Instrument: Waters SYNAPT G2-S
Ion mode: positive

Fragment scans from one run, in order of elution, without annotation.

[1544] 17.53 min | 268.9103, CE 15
122.9493, 59; 160.9341, 74; 171.8597, 41; 187.8739, 33; 189.8754, 33; 210.8834, 63;
220.8597, 67; 228.8968, 100

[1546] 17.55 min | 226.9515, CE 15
132.9042, 100; 152.8993, 62

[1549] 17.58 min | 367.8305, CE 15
233.8220, 64; 239.8203, 66; 245.2217, 68; 248.8044, 77; 249.8183, 59; 267.7914, 66;
271.3214, 82; 309.8855, 80; 312.7652, 70; 315.2837, 100

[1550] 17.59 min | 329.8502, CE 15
141.1743, 46; 149.9077, 42; 217.8418, 100; 231.8245, 41; 249.8297, 77; 249.8377, 75;
258.8901, 48; 268.8777, 42; 269.8446, 60; 288.8521, 50

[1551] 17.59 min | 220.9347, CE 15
120.9533, 68; 135.0800, 69; 218.7955, 100

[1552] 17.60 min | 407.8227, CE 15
118.9189, 67; 173.8825, 81; 228.8592, 65; 244.8182, 67; 265.8004, 83; 294.3485, 86;
302.8319, 69; 326.7963, 100; 326.8068, 99; 334.8139, 69

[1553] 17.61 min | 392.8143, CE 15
118.9379, 63; 186.9170, 66; 188.8584, 63; 207.2336, 80; 228.8525, 93; 242.8198, 100;
258.7971, 98; 260.8521, 68; 285.1672, 68; 326.7852, 73

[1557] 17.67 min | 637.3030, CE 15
256.0561, 37; 302.8168, 37; 354.8843, 39; 395.4741, 53; 398.7617, 42; 477.4888, 39;
541.2027, 100; 549.7493, 48; 572.5902, 35; 596.7235, 38

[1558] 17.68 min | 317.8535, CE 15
128.8941, 75; 165.9465, 73; 178.9073, 57; 192.9772, 53; 232.8297, 59; 254.8933, 100;
255.8730, 53; 262.8565, 94; 271.8662, 71; 279.2175, 55

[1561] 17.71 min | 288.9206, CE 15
128.8756, 28; 172.8584, 25; 173.0926, 32; 187.0629, 41; 199.0460, 100; 209.8746, 30;
211.8983, 28; 229.8837, 31; 252.8965, 68; 278.7548, 31

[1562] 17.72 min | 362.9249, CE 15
123.1183, 51; 136.0622, 65; 164.9260, 69; 189.0248, 100; 203.0547, 58; 225.9128, 53;
242.2139, 70; 248.8826, 51; 300.8557, 61; 348.8739, 65

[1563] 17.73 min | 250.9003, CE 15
132.9042, 62; 149.9035, 70; 149.9111, 100; 169.8648, 78; 197.0976, 81; 237.7381, 59

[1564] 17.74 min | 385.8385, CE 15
182.8950, 50; 186.8843, 56; 239.0015, 48; 244.7895, 46; 254.8458, 100; 256.8523, 86;
321.8252, 65; 326.7982, 71; 327.8041, 46; 343.7526, 62

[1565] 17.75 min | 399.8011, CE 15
194.8811, 100; 196.8921, 42; 244.7957, 44; 268.8725, 57; 270.8616, 50; 296.9933, 46;
299.7643, 43; 334.8150, 49; 354.8010, 42; 386.9303, 46

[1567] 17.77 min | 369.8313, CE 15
200.8893, 51; 220.8271, 86; 238.8727, 53; 256.8575, 73; 265.8306, 59; 268.8008, 80;
293.8236, 59; 306.8559, 100; 310.7934, 73; 311.8338, 59

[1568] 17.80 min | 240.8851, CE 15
123.1132, 79; 138.9092, 79; 150.9803, 79; 157.0772, 84; 235.0647, 100

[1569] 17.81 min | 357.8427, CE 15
140.9620, 41; 215.0681, 33; 224.9121, 88; 248.8298, 29; 254.8464, 100; 268.0025, 27;
271.8714, 34; 277.8307, 33; 304.7835, 36; 339.8329, 32

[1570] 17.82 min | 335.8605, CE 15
151.9630, 100; 162.0115, 36; 201.8649, 55; 204.8334, 73; 214.0402, 39; 254.8438, 49;
255.8508, 37; 257.8217, 37; 275.8887, 49; 279.8598, 49

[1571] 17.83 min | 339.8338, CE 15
171.8593, 62; 188.8624, 51; 190.8398, 64; 233.8362, 89; 238.2575, 57; 252.8349, 57;
253.3048, 100; 255.1767, 64; 273.0493, 50; 321.8360, 59

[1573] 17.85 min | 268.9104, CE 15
142.0747, 61; 145.8996, 100; 156.8617, 55; 171.8168, 58; 174.9237, 55; 186.9230, 82;
192.8862, 97; 211.2644, 47; 212.8700, 82; 227.8868, 71

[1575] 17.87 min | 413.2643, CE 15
237.9034, 47; 262.8748, 51; 265.8038, 60; 265.8091, 95; 311.0855, 42; 311.8365, 36;
312.8084, 100; 323.8048, 43; 355.8001, 52; 357.8122, 48

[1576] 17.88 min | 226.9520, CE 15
109.1092, 64; 132.9042, 68; 138.8990, 100

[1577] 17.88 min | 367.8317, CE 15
108.0423, 30; 155.9848, 25; 173.8367, 26; 191.8919, 32; 201.9382, 100; 217.8644, 49;
246.8253, 30; 248.8240, 31; 280.8598, 25; 289.8362, 32

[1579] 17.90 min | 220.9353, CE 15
106.9435, 100; 117.6463, 12; 128.2957, 26; 130.7903, 8; 130.8962, 13; 162.2464, 9;
184.3236, 8

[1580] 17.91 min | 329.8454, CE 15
118.9386, 42; 140.9200, 34; 214.9231, 52; 249.8297, 49; 249.9898, 33; 251.8365, 33;
270.8407, 95; 270.8506, 33; 287.8508, 100; 287.8713, 34

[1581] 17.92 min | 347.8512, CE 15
136.0623, 42; 156.9115, 18; 174.9004, 16; 204.8341, 100; 206.8327, 15; 222.8453, 30;
249.8358, 50; 266.8336, 20; 266.8396, 19; 302.2412, 13

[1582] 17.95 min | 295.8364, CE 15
164.8360, 17; 171.8585, 100; 172.8697, 16; 189.8723, 41; 190.0866, 19; 209.8712, 24;
211.8842, 20; 244.8852, 24; 255.8746, 27; 284.2178, 24

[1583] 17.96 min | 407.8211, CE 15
200.9271, 44; 237.8296, 45; 252.8465, 36; 263.8077, 39; 264.7980, 50; 277.8273, 42;
280.9239, 38; 282.8109, 80; 292.9775, 43; 326.8000, 100

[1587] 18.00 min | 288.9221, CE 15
114.8782, 63; 128.8717, 75; 156.8923, 48; 182.9937, 100; 186.8812, 64; 194.0961, 52;
211.8650, 55; 220.9343, 75; 228.9080, 75; 230.8810, 61

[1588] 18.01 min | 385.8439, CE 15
157.0222, 56; 200.8898, 52; 241.8428, 61; 254.8436, 80; 256.8471, 100; 257.8584, 67;
265.8083, 61; 267.8562, 56; 279.8405, 92; 309.8207, 64
